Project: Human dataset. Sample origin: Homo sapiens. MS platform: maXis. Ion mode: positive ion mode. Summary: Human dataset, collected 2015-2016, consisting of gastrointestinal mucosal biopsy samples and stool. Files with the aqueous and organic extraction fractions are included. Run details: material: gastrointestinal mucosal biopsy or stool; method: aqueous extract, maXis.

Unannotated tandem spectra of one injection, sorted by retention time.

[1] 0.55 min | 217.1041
mass/charge  rel. int.
217.1040  1.000
170.9112  0.120
125.0688  0.117
113.9668  0.091
152.0505  0.090
136.0555  0.089
143.1144  0.086
127.9491  0.085
107.0645  0.083
186.0852  0.081
138.1292  0.079
157.0769  0.078
194.1398  0.074
212.0354  0.074

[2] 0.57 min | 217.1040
mass/charge  rel. int.
217.1030  1.000
177.9409  0.147
170.0599  0.141
170.9112  0.116
154.9376  0.114
136.0763  0.111
152.9958  0.089
121.0650  0.086
128.1020  0.086
144.0766  0.086
204.0310  0.084
147.9799  0.082
183.9247  0.082
120.0828  0.081

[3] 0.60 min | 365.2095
mass/charge  rel. int.
262.1376  1.000
185.1639  0.983
157.0964  0.884
169.0944  0.754
284.1225  0.741
185.0902  0.693
141.1013  0.685
333.1742  0.577
226.1209  0.529
167.0805  0.474
147.1112  0.397
302.1359  0.395
129.1036  0.346
343.1591  0.302

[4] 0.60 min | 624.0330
mass/charge  rel. int.
622.0286  1.000
540.0040  0.114
477.9873  0.042

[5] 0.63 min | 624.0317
mass/charge  rel. int.
622.0287  1.000
540.0044  0.115
477.9883  0.050

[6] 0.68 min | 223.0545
mass/charge  rel. int.
185.0822  1.000
186.0880  0.810
108.0672  0.609
120.0797  0.317
187.0894  0.222
107.0589  0.188
223.0511  0.151
221.0570  0.110
169.0635  0.106
137.0449  0.100
149.0216  0.100
159.0711  0.098
109.0687  0.095
103.0529  0.088

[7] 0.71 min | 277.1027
mass/charge  rel. int.
149.0237  1.000
150.0256  0.177
120.0815  0.101
121.0301  0.099
113.9636  0.071
136.0786  0.067
129.1045  0.063
151.1278  0.063
223.0166  0.059
110.0725  0.058
194.9326  0.058
116.0719  0.056
249.0823  0.056
148.8080  0.055

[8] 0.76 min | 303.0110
mass/charge  rel. int.
186.0887  1.000
185.0809  0.770
221.0577  0.591
223.0552  0.322
108.0677  0.317
187.0907  0.209
204.0329  0.171
107.0595  0.149
169.0624  0.121
222.0602  0.113
170.0678  0.083
224.0558  0.068
206.0310  0.065
159.0791  0.058

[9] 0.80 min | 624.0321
mass/charge  rel. int.
622.0288  1.000
540.0039  0.129
477.9870  0.049

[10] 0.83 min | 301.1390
mass/charge  rel. int.
186.0892  1.000
185.0804  0.710
221.0576  0.606
108.0678  0.322
204.0322  0.277
187.0943  0.228
223.0549  0.196
107.0602  0.179
219.0430  0.153
222.0596  0.136
188.0938  0.095
169.0639  0.089
206.0283  0.074
189.0196  0.059

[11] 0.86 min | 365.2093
mass/charge  rel. int.
262.1377  1.000
284.1230  0.716
185.1640  0.713
157.0961  0.700
185.0906  0.617
147.1119  0.586
129.1024  0.515
141.1013  0.489
130.0858  0.465
169.0954  0.405
333.1742  0.344
238.1161  0.269
213.1558  0.187
167.0810  0.185

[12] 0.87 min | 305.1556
mass/charge  rel. int.
305.1550  1.000
186.0884  0.188
185.0770  0.140
159.1122  0.131
129.1004  0.086
224.0578  0.084
230.8134  0.081
221.0535  0.079
243.0325  0.077
261.0102  0.074
170.0728  0.073
220.8607  0.072
107.0605  0.066
130.0690  0.065

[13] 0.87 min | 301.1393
mass/charge  rel. int.
186.0889  1.000
221.0570  0.616
185.0820  0.379
108.0691  0.223
204.0313  0.169
222.0619  0.135
219.0469  0.123
223.0544  0.107
187.0890  0.103
137.0649  0.098
168.0562  0.092
170.0710  0.082
184.0749  0.080
169.0632  0.078

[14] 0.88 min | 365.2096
mass/charge  rel. int.
185.0910  1.000
262.1379  0.999
157.0958  0.870
284.1231  0.804
185.1647  0.756
333.1750  0.705
147.1120  0.563
129.1013  0.499
169.0969  0.473
141.1018  0.455
130.0863  0.449
238.1171  0.330
167.0817  0.232
209.0913  0.217

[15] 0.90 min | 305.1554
mass/charge  rel. int.
305.1555  1.000
186.0883  0.136
109.0709  0.077
120.0785  0.072
145.1038  0.065
187.0960  0.065
185.0829  0.065
223.0556  0.058
109.1033  0.055
155.0827  0.055
125.0983  0.052
259.2406  0.051
133.1035  0.049
151.0618  0.048

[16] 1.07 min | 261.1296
mass/charge  rel. int.
261.1299  1.000
100.9688  0.132
259.1245  0.069
144.9577  0.067
136.0671  0.058
127.9805  0.054
217.0489  0.053
91.0622  0.052
130.0463  0.052
101.0150  0.049
138.9808  0.049
141.0870  0.049
143.9502  0.049
167.0021  0.049

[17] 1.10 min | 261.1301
mass/charge  rel. int.
261.1300  1.000
144.9574  0.168
183.9837  0.083
132.1036  0.077
169.0556  0.076
172.0668  0.076
244.1400  0.076
146.9668  0.075
116.9624  0.074
118.9390  0.072
140.9963  0.072
100.9323  0.071
136.0786  0.070
200.0388  0.070

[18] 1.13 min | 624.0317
mass/charge  rel. int.
622.0283  1.000
540.0044  0.100
477.9864  0.049

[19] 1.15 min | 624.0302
mass/charge  rel. int.
622.0286  1.000
540.0043  0.117
477.9867  0.050

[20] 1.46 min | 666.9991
mass/charge  rel. int.
622.0260  1.000
623.0327  0.149
540.0051  0.133
152.0546  0.048
622.1068  0.045
582.0085  0.043
136.0570  0.040

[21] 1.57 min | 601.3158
mass/charge  rel. int.
302.1338  1.000
389.1630  0.426
157.0940  0.359
169.0969  0.335
185.0943  0.268
371.1562  0.266
213.1560  0.220
303.1359  0.218
185.1600  0.205
141.1043  0.203
390.1643  0.179
300.1906  0.177
301.1624  0.175
136.0732  0.166

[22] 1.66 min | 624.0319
mass/charge  rel. int.
622.0285  1.000
540.0047  0.108
477.9870  0.050
558.0151  0.041

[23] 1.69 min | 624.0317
mass/charge  rel. int.
622.0284  1.000
540.0042  0.127
477.9867  0.045

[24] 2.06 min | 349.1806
mass/charge  rel. int.
349.1810  1.000
120.0811  0.113
155.0703  0.074
168.9290  0.073
174.0629  0.065
324.0842  0.063
208.8806  0.062
121.0301  0.059
196.1389  0.059
334.1848  0.059
178.0793  0.055
195.1214  0.055
300.0458  0.055
297.9972  0.054

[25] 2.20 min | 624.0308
mass/charge  rel. int.
622.0284  1.000
540.0046  0.114
477.9879  0.046

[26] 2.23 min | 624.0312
mass/charge  rel. int.
622.0286  1.000
540.0043  0.114
477.9882  0.049

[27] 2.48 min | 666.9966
mass/charge  rel. int.
622.0262  1.000
623.0301  0.189
477.9878  0.141
540.0010  0.123
602.0221  0.075
624.0360  0.056
312.0444  0.051
323.9193  0.051
159.0785  0.051
99.0963  0.044
228.9297  0.044
183.0631  0.044
563.3040  0.044
543.2142  0.042

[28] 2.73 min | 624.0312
mass/charge  rel. int.
622.0287  1.000
540.0037  0.115
477.9868  0.048

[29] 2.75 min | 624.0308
mass/charge  rel. int.
622.0284  1.000
540.0045  0.128
477.9875  0.057

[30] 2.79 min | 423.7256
mass/charge  rel. int.
159.0901  1.000
129.1016  0.472
245.0880  0.285
172.0747  0.281
130.0642  0.239
226.0605  0.229
136.0744  0.221
143.0786  0.209
147.1130  0.208
186.1253  0.196
120.0816  0.194
270.1402  0.192
309.1834  0.190
208.1285  0.188

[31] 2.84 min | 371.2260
mass/charge  rel. int.
173.1273  1.000
129.1019  0.784
229.1555  0.780
133.0845  0.379
110.0696  0.334
226.1562  0.269
186.1250  0.220
230.1539  0.215
240.1459  0.207
174.1313  0.194
131.0661  0.162
130.1020  0.149
168.0723  0.149
265.0624  0.149

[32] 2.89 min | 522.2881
mass/charge  rel. int.
185.1626  1.000
129.1017  0.594
213.1593  0.590
284.1205  0.565
226.1173  0.481
244.1297  0.406
157.0953  0.403
372.6950  0.403
409.1738  0.394
416.2143  0.372
412.2173  0.358
371.1530  0.307
186.1638  0.254
216.0990  0.254

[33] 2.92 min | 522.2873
mass/charge  rel. int.
185.1638  1.000
129.1017  0.968
213.1591  0.396
226.1189  0.381
157.0970  0.364
110.0718  0.320
372.6931  0.308
371.1516  0.303
244.1274  0.291
284.1216  0.242
169.0955  0.232
213.0737  0.208
461.2657  0.194
256.1312  0.193

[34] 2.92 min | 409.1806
mass/charge  rel. int.
409.1833  1.000
391.1910  0.331
129.1016  0.313
110.0699  0.272
136.0768  0.257
349.1830  0.198
407.1868  0.198
132.0793  0.189
181.1347  0.188
341.2357  0.183
175.1199  0.175
226.1168  0.166
226.1536  0.161
196.1501  0.152

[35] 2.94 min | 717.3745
mass/charge  rel. int.
286.1397  1.000
248.1224  0.971
717.3761  0.773
371.1905  0.655
258.1095  0.588
357.1764  0.576
343.1973  0.559
329.1841  0.489
171.1151  0.477
470.2662  0.393
300.1571  0.344
231.0975  0.328
471.2564  0.311
130.0562  0.294

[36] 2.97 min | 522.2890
mass/charge  rel. int.
185.1630  1.000
213.1587  0.454
129.1027  0.356
226.1162  0.208
185.0922  0.200
372.6979  0.196
157.0960  0.181
244.1280  0.160
412.2149  0.160
169.0964  0.153
284.1231  0.128
201.1214  0.113
371.1533  0.112
499.2478  0.103

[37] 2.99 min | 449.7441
mass/charge  rel. int.
129.1019  1.000
173.1268  0.473
136.0750  0.458
189.0880  0.442
216.1354  0.434
116.0729  0.429
161.0901  0.370
130.1034  0.304
270.1433  0.300
175.0675  0.288
110.0712  0.265
171.0728  0.260
120.0800  0.234
310.1723  0.234

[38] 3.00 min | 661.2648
mass/charge  rel. int.
388.0992  1.000
231.0594  0.975
273.0705  0.506
158.0439  0.486
501.1795  0.241
274.0812  0.213
473.1882  0.205
342.0904  0.189
130.0482  0.186
389.1004  0.186
360.0958  0.162
370.0841  0.148
201.1230  0.125
189.0852  0.123

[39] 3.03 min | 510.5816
mass/charge  rel. int.
136.0759  1.000
110.0716  0.726
175.1186  0.638
266.1239  0.458
417.2434  0.456
209.1017  0.425
488.2816  0.415
201.0863  0.407
337.1921  0.392
304.1607  0.345
269.1254  0.334
102.0554  0.315
287.1337  0.293
215.1376  0.252

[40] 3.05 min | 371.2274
mass/charge  rel. int.
133.0850  1.000
177.1110  0.918
253.1662  0.437
300.9898  0.308
110.0714  0.210
140.0773  0.210
169.1331  0.193
254.1561  0.193
132.0990  0.190
332.7111  0.190
120.0793  0.181
154.1064  0.171
233.0935  0.167
210.0947  0.161

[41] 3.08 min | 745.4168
mass/charge  rel. int.
745.4180  1.000
253.1617  0.119
254.1688  0.107
382.2054  0.102
244.1285  0.097
248.1238  0.092
617.3575  0.086
358.1621  0.081
243.1310  0.079
352.2278  0.057
225.1211  0.053
147.0729  0.052
213.0865  0.051
279.1355  0.050

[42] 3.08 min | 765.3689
mass/charge  rel. int.
765.3585  1.000
651.7968  0.708
209.1028  0.517
337.1978  0.485
181.1091  0.444
436.2294  0.403
110.0723  0.384
365.1909  0.369
745.3766  0.318
739.9543  0.263
716.3409  0.229
280.1364  0.217
677.9711  0.195
169.0940  0.183

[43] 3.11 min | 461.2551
mass/charge  rel. int.
195.0866  1.000
129.1017  0.730
167.0907  0.727
136.0739  0.376
178.0607  0.353
122.0707  0.346
186.1241  0.278
110.0719  0.263
159.0767  0.263
150.0658  0.256
186.0823  0.241
252.1072  0.223
237.1327  0.206
118.0870  0.201

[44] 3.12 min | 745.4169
mass/charge  rel. int.
745.4161  1.000
215.1348  0.389
259.0956  0.298
147.0751  0.294
167.0775  0.264
664.2820  0.245
110.0705  0.241
321.1706  0.219
409.1850  0.219
187.1032  0.213
195.0869  0.213
240.1305  0.211
129.1025  0.205
173.0895  0.201

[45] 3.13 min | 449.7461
mass/charge  rel. int.
129.1021  1.000
116.0690  0.631
161.0921  0.533
310.1743  0.383
189.0847  0.369
173.1274  0.331
216.1329  0.328
171.0763  0.320
198.1227  0.305
435.2180  0.284
143.0816  0.254
185.1636  0.231
136.0743  0.215
397.2101  0.166

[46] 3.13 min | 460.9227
mass/charge  rel. int.
195.0852  1.000
167.0923  0.965
432.7455  0.540
178.0605  0.523
129.1003  0.514
122.0708  0.437
118.0897  0.428
187.0709  0.395
308.6873  0.393
102.0524  0.386
110.0697  0.386
159.0734  0.386
345.1567  0.354
120.0802  0.351

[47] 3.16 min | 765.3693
mass/charge  rel. int.
765.3671  1.000
110.0713  0.596
337.1962  0.431
365.1921  0.408
651.8074  0.352
209.1024  0.336
436.2274  0.285
652.3000  0.274
175.1172  0.269
181.1062  0.268
408.2321  0.231
337.1613  0.215
192.0744  0.206
437.2282  0.187

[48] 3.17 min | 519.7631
mass/charge  rel. int.
110.0700  1.000
198.0844  0.993
129.1022  0.944
159.0761  0.524
120.0799  0.453
141.0641  0.449
131.0813  0.398
292.1291  0.355
276.1686  0.347
175.1176  0.335
169.1275  0.331
209.0978  0.316
258.1430  0.304
240.1313  0.302

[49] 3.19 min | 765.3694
mass/charge  rel. int.
765.3707  1.000
110.0710  0.963
337.1960  0.600
365.1910  0.586
436.2280  0.411
209.1017  0.359
181.1071  0.321
266.1232  0.308
651.8071  0.306
175.1187  0.235
488.2775  0.211
745.3809  0.208
652.3082  0.202
622.2906  0.187

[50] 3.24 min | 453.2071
mass/charge  rel. int.
453.2101  1.000
129.1024  0.299
272.1603  0.299
435.2159  0.237
451.2078  0.233
120.0811  0.212
156.0738  0.207
152.0578  0.197
202.1302  0.197
141.0647  0.194
240.1327  0.194
195.1122  0.189
166.0631  0.170
281.1137  0.170

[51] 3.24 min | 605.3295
mass/charge  rel. int.
227.1128  1.000
156.0749  0.955
129.1013  0.635
605.3342  0.342
200.1725  0.334
258.1084  0.326
286.1385  0.265
136.0731  0.264
357.1707  0.262
183.1462  0.249
187.0704  0.249
371.1938  0.248
110.0694  0.246
181.1007  0.234

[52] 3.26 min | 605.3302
mass/charge  rel. int.
156.0750  1.000
227.1126  0.607
129.1025  0.508
110.0715  0.383
155.1167  0.179
605.3322  0.162
216.0939  0.154
286.1377  0.124
171.1128  0.119
229.1519  0.116
258.1077  0.116
187.0724  0.116
300.1525  0.114
326.1809  0.112

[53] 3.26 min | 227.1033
mass/charge  rel. int.
189.0419  1.000
207.0524  0.616
145.0158  0.579
161.0648  0.426
163.0250  0.299
100.9895  0.248
227.1018  0.192
139.0529  0.190
183.0789  0.168
104.0278  0.145
130.0463  0.125
118.9398  0.122
174.0647  0.113
142.0462  0.112

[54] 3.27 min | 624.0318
mass/charge  rel. int.
622.0289  1.000
540.0054  0.124
477.9879  0.049

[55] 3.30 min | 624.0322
mass/charge  rel. int.
622.0286  1.000
540.0039  0.106
477.9880  0.041

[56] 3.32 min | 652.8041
mass/charge  rel. int.
129.1020  1.000
215.1364  0.338
226.1205  0.324
110.0731  0.310
652.8037  0.229
258.1434  0.219
276.1539  0.212
345.1283  0.194
344.1246  0.178
157.0954  0.174
415.2225  0.166
227.1157  0.163
195.0726  0.161
403.2290  0.156

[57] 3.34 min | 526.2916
mass/charge  rel. int.
244.1639  1.000
197.1634  0.356
129.1019  0.320
147.1125  0.300
217.0804  0.269
110.0708  0.219
290.0977  0.213
226.1539  0.208
189.0863  0.202
203.0652  0.164
120.0795  0.159
152.1422  0.155
130.0857  0.151
147.0743  0.145

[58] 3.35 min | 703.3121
mass/charge  rel. int.
259.0916  1.000
244.1639  0.842
430.1432  0.671
129.1016  0.474
172.0580  0.466
110.0710  0.371
102.0569  0.323
543.2295  0.305
301.1014  0.290
302.1123  0.273
130.0909  0.209
226.1526  0.203
440.2270  0.189
231.1078  0.180

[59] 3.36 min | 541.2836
mass/charge  rel. int.
227.1124  1.000
156.0767  0.895
143.1177  0.693
286.1378  0.657
287.1329  0.625
171.1125  0.509
110.0706  0.430
187.0708  0.428
216.0962  0.403
258.1063  0.340
129.1015  0.274
326.1797  0.274
157.1320  0.229
209.1016  0.226

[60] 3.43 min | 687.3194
mass/charge  rel. int.
436.2283  1.000
148.0600  0.846
261.1424  0.752
136.0741  0.654
337.1956  0.632
521.7411  0.560
457.2105  0.558
102.0540  0.530
183.1486  0.530
522.2316  0.530
203.1042  0.528
365.1919  0.523
130.0492  0.515
110.0713  0.498

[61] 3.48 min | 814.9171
mass/charge  rel. int.
226.1530  1.000
471.3244  0.714
456.2042  0.669
286.1371  0.600
284.1227  0.587
814.9139  0.576
326.0981  0.518
355.1593  0.474
578.3128  0.474
438.1975  0.402
773.4312  0.402
173.0548  0.367
428.2110  0.356
213.0847  0.334

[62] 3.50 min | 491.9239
mass/charge  rel. int.
244.1613  1.000
129.0998  0.496
290.0953  0.271
147.1108  0.243
414.2272  0.242
187.1056  0.204
226.1521  0.193
272.0833  0.171
245.1660  0.166
186.1218  0.156
283.1372  0.155
175.0698  0.149
110.0687  0.141
102.0546  0.141

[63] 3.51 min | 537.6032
mass/charge  rel. int.
523.2654  1.000
485.2594  0.812
129.1004  0.752
156.0759  0.700
201.1199  0.613
197.1239  0.596
102.0534  0.575
187.0640  0.526
110.0690  0.509
227.1015  0.509
215.1319  0.495
256.1375  0.484
130.1046  0.463
130.0630  0.457

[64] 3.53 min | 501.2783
mass/charge  rel. int.
485.2648  1.000
129.1001  0.942
258.1052  0.688
118.0846  0.622
368.2236  0.615
414.2270  0.591
242.1092  0.589
189.1204  0.586
286.1344  0.572
216.0938  0.550
200.1721  0.548
187.0685  0.518
299.2018  0.472
155.1151  0.464

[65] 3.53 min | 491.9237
mass/charge  rel. int.
244.1613  1.000
129.1005  0.812
414.2277  0.381
157.0591  0.273
290.0928  0.247
283.1367  0.217
147.1105  0.208
396.2151  0.194
245.1653  0.193
302.1301  0.177
226.1522  0.173
203.0622  0.172
272.0843  0.167
102.0543  0.167

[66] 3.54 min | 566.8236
mass/charge  rel. int.
285.0163  1.000
156.0088  0.918
173.1253  0.240
201.1180  0.133
108.0420  0.111
287.0135  0.098
129.1011  0.094
157.0116  0.092
286.0179  0.088
230.1095  0.082
231.0939  0.072
213.0849  0.046
212.0995  0.043
199.1060  0.042

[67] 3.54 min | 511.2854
mass/charge  rel. int.
171.1471  1.000
156.0738  0.988
199.1415  0.791
479.2434  0.726
227.1098  0.647
340.1908  0.444
228.1305  0.443
136.0732  0.425
110.0694  0.410
129.0990  0.406
171.1097  0.395
257.1222  0.308
158.0932  0.301
327.2002  0.293

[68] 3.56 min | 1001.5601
mass/charge  rel. int.
1001.5622  1.000
414.2332  0.129
598.3571  0.126
983.5479  0.091
472.2339  0.087
457.2831  0.086
884.4818  0.086
984.5327  0.080
285.0164  0.080
159.0736  0.076
188.1080  0.073
599.3583  0.073
287.0146  0.069
129.1032  0.067

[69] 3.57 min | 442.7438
mass/charge  rel. int.
187.1077  1.000
344.1938  0.735
129.1006  0.717
120.0825  0.398
248.1577  0.344
156.0123  0.328
169.0634  0.290
155.0846  0.283
441.2437  0.283
272.1259  0.274
147.1116  0.272
225.1193  0.265
284.1618  0.265
136.0734  0.263

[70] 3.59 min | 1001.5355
mass/charge  rel. int.
1001.5399  1.000
129.0999  0.337
287.0052  0.172
226.1123  0.168
355.1820  0.149
156.0071  0.147
722.0245  0.124
577.7103  0.120
598.3228  0.116
648.6274  0.112
620.9196  0.111
999.4385  0.111
363.1360  0.110
469.2338  0.110

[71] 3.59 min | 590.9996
mass/charge  rel. int.
306.9940  1.000
308.9912  0.392
129.1003  0.262
307.9984  0.176
120.0767  0.159
226.1108  0.152
207.1068  0.144
213.0853  0.093
136.0725  0.088
185.0843  0.086
240.1290  0.084
102.0512  0.081
227.1101  0.076
169.1280  0.064

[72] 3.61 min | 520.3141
mass/charge  rel. int.
133.0811  1.000
177.1053  0.600
129.0978  0.289
503.2875  0.155
221.1307  0.154
136.0707  0.135
175.0898  0.124
134.0855  0.098
158.0903  0.096
110.0677  0.091
143.0725  0.084
213.0786  0.080
159.0842  0.079
89.0572  0.075

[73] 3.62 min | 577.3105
mass/charge  rel. int.
129.0987  1.000
577.3093  0.403
215.1325  0.383
198.1165  0.344
240.1276  0.282
201.1134  0.266
167.1129  0.248
110.0677  0.219
183.1433  0.214
133.0812  0.193
169.0888  0.193
230.1040  0.178
203.1125  0.177
185.1562  0.174

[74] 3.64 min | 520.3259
mass/charge  rel. int.
133.0837  1.000
177.1094  0.536
503.3002  0.122
221.1356  0.110
159.0927  0.056
178.1111  0.046
175.0896  0.042
173.1228  0.041
120.0783  0.040

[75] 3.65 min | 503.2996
mass/charge  rel. int.
133.0840  1.000
177.1095  0.379
129.1017  0.249
136.0744  0.204
187.1390  0.167
120.0776  0.156
448.2120  0.131
159.0893  0.129
183.1091  0.121
221.1316  0.119
235.1377  0.116
459.2657  0.111
131.0679  0.110
171.0827  0.110

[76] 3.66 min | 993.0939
mass/charge  rel. int.
129.1007  1.000
226.1155  0.448
244.1249  0.279
213.0845  0.196
240.1316  0.192
415.1580  0.177
313.1856  0.146
619.2943  0.116
514.2503  0.114
245.1266  0.095
355.1555  0.094
258.1400  0.090
258.1050  0.084
187.0642  0.081

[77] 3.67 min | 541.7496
mass/charge  rel. int.
209.1028  1.000
538.2239  0.435
238.1165  0.326
212.1016  0.308
192.0756  0.285
308.1703  0.246
181.1081  0.229
110.0713  0.211
539.2243  0.149
132.1007  0.146
423.1986  0.139
209.1380  0.115
203.1378  0.105
237.1319  0.097

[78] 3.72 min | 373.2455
mass/charge  rel. int.
157.1340  1.000
132.1033  0.341
143.1178  0.328
189.1235  0.238
185.1310  0.209
312.1898  0.147
171.1129  0.139
110.0710  0.120
201.1226  0.071
144.1168  0.057
129.1039  0.055
186.1317  0.054
242.1485  0.054
133.1043  0.048

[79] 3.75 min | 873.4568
mass/charge  rel. int.
873.4579  1.000
357.1724  0.727
286.1369  0.499
756.3790  0.425
470.2556  0.418
371.1873  0.394
442.2613  0.349
404.2086  0.336
571.2991  0.289
216.0946  0.281
258.1030  0.278
471.2550  0.266
553.2910  0.251
329.1775  0.198

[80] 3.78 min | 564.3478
mass/charge  rel. int.
133.0830  1.000
177.1082  0.670
547.3228  0.313
134.0869  0.208
548.3290  0.176
129.1003  0.142
240.1326  0.106
178.1125  0.104
136.0706  0.102
265.1584  0.101
175.0913  0.088
201.0820  0.083
221.1315  0.083
309.1829  0.071

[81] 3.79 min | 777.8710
mass/charge  rel. int.
316.1073  1.000
227.0617  0.743
245.0711  0.378
387.1428  0.346
133.0575  0.250
288.1125  0.242
244.0876  0.233
317.1091  0.206
286.0995  0.200
388.1451  0.182
199.0679  0.179
258.1022  0.171
215.0975  0.167
159.0748  0.165

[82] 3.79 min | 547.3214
mass/charge  rel. int.
133.0822  1.000
129.0996  0.674
177.1081  0.597
155.0784  0.264
136.0731  0.255
212.1005  0.237
171.1092  0.234
187.1413  0.234
240.1291  0.224
226.1144  0.221
134.0880  0.218
215.1363  0.215
120.0784  0.201
213.0838  0.184

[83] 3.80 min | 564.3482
mass/charge  rel. int.
133.0833  1.000
177.1084  0.442
547.3201  0.175
134.0847  0.151
221.1328  0.125
136.0707  0.073
175.0946  0.070
178.1127  0.066
503.2951  0.064
129.1000  0.062
131.0670  0.061
120.0791  0.055
159.0868  0.053
265.1593  0.051

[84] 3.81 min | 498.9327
mass/charge  rel. int.
237.1290  1.000
166.0576  0.914
110.0690  0.672
350.2101  0.520
220.1034  0.459
132.0988  0.377
129.0989  0.372
209.1350  0.356
251.1462  0.307
199.1026  0.252
238.1325  0.244
164.1150  0.237
227.0963  0.234
356.1370  0.211

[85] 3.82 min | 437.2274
mass/charge  rel. int.
286.1317  1.000
171.1095  0.802
143.1131  0.631
187.0665  0.603
120.0780  0.525
129.0996  0.513
158.0891  0.441
110.0693  0.411
357.1682  0.399
115.0490  0.397
215.1320  0.363
189.1199  0.343
213.0843  0.341
171.0730  0.325

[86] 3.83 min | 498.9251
mass/charge  rel. int.
237.1252  1.000
110.0680  0.602
166.0548  0.431
220.1005  0.326
350.2033  0.289
209.1318  0.268
132.0974  0.253
203.1313  0.243
251.1411  0.224
227.0973  0.207
129.0972  0.191
238.1270  0.184
356.1305  0.178
145.0900  0.170

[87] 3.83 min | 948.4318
mass/charge  rel. int.
316.1029  1.000
387.1373  0.685
227.0573  0.342
288.1089  0.277
245.0676  0.264
388.1393  0.177
317.1030  0.161
301.1384  0.143
169.0891  0.137
369.1271  0.109
486.1998  0.103
187.0640  0.090
129.0976  0.087
133.0548  0.086

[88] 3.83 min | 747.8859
mass/charge  rel. int.
129.0967  1.000
237.1238  0.940
350.2042  0.762
110.0668  0.531
159.1102  0.515
240.1248  0.493
166.0539  0.482
209.1313  0.469
354.1622  0.458
351.2134  0.423
698.8463  0.382
502.2611  0.342
201.1179  0.331
747.8812  0.331

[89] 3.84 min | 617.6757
mass/charge  rel. int.
539.9853  1.000
129.0971  0.742
477.9687  0.373
213.0782  0.289
557.9966  0.269
475.9755  0.259
207.1052  0.224
226.1109  0.224
120.0762  0.216
455.9719  0.216
393.9569  0.194
244.1187  0.176
159.0695  0.166
415.9582  0.165

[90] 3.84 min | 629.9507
mass/charge  rel. int.
159.0854  1.000
148.0545  0.482
261.1342  0.319
129.0977  0.192
130.0451  0.177
102.0511  0.176
110.0673  0.154
160.0874  0.142
115.0832  0.140
185.1192  0.140
136.0704  0.123
237.1157  0.116
201.0795  0.109
439.7173  0.107

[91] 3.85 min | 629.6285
mass/charge  rel. int.
159.0885  1.000
148.0577  0.635
261.1382  0.323
160.0929  0.251
130.0476  0.223
110.0691  0.216
136.0730  0.198
129.1005  0.194
102.0529  0.179
143.0788  0.163
187.0797  0.159
266.1208  0.152
186.1212  0.145
386.1762  0.127
